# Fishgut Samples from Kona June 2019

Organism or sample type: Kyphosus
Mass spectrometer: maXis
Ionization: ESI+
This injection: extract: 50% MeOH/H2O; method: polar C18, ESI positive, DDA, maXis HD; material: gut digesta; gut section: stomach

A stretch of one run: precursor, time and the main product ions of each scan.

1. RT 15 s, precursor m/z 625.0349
Weak (0-10%) at m/z 477.9892 558.0173.
Medium (10-30%) at m/z 540.0067 623.0323.
Strong (30-100%) at m/z 622.0290.

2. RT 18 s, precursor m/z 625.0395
Weak (0-10%) at m/z 477.9897 558.0172.
Medium (10-30%) at m/z 540.0065 623.0323.
Strong (30-100%) at m/z 622.0287.

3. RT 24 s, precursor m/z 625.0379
Weak (0-10%) at m/z 477.9899 558.0167.
Medium (10-30%) at m/z 540.0068 623.0317.
Strong (30-100%) at m/z 622.0286.

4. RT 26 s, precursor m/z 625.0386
Weak (0-10%) at m/z 477.9894 558.0165.
Medium (10-30%) at m/z 540.0054 623.0318.
Strong (30-100%) at m/z 622.0288.

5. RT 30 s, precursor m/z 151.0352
Weak (0-10%) at m/z 83.0148 88.9915 101.0257 102.0234 107.0008 112.0076 125.0124 147.0323 148.0294.
Medium (10-30%) at m/z 82.0142 87.9933 96.9886 106.0041 111.0109 118.0365 123.0137 124.0157 129.0206 146.0292.
Strong (30-100%) at m/z 86.9931 100.0242 105.0040 110.0094 128.0198.

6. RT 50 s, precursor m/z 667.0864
Weak (0-10%) at m/z 146.0533 165.0767 177.0402 183.0848 325.1084 623.0272.
Medium (10-30%) at m/z 145.0501 163.0604.
Strong (30-100%) at m/z 622.0273.

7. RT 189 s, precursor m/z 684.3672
Weak (0-10%) at m/z 115.0870 147.0773 183.0771 198.1243 201.1063 227.1233 257.1265 258.1123 275.1368 374.1945 485.2747 622.0305 684.3713.
Medium (10-30%) at m/z 355.1620 373.1908.
Strong (30-100%) at m/z 200.1041 226.1189 372.1887.

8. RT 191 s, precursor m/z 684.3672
Weak (0-10%) at m/z 147.0797 183.0785 198.1256 227.1207 258.1090 684.3617.
Medium (10-30%) at m/z 200.1025 257.1285 355.1590 373.1878 622.0267.
Strong (30-100%) at m/z 226.1197 372.1873.

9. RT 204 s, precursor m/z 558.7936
Weak (0-10%) at m/z 101.0713 129.0669 157.0617 214.1553 321.1567 354.1771 389.6964 553.2720 558.7924.
Medium (10-30%) at m/z 115.0871 227.1208 339.2028.
Strong (30-100%) at m/z 198.1243 226.1195.

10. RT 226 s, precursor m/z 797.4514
Weak (0-10%) at m/z 183.0765 198.1244 227.1221 240.0985 242.1505 243.1382 313.1870 355.1769 370.2107 371.1952 388.2193 467.2610 487.2776 598.3558 599.3578 666.3558.
Medium (10-30%) at m/z 200.1039 226.1193 260.1615 354.1775 468.2460 486.2754 797.4506.
Strong (30-100%) at m/z 485.2722.

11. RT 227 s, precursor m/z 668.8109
Weak (0-10%) at m/z 86.0979 120.0821 129.0658 147.0772 167.0824 170.1167 212.1046 217.1373 234.1097 240.0987 244.1379 257.1257 288.2060 342.2027 354.1776 400.7008 440.7105 441.6737 449.7246 489.7011 490.2008 546.2865 548.2515 617.3280.
Medium (10-30%) at m/z 197.1291 216.1427 225.1234 226.1198 417.2465 449.2246 499.2170 547.7458.
Strong (30-100%) at m/z 215.1400 243.1352 498.2128 498.7149.

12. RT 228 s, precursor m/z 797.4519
Weak (0-10%) at m/z 198.1243 227.1221 240.0988 242.1501 243.1393 257.1259 313.1860 355.1780 371.1978 372.1909 388.2198 469.2465 487.2782 598.3582 599.3533 666.3621.
Medium (10-30%) at m/z 200.1034 260.1616 354.1778 468.2463 486.2751 797.4523.
Strong (30-100%) at m/z 226.1196 485.2722.
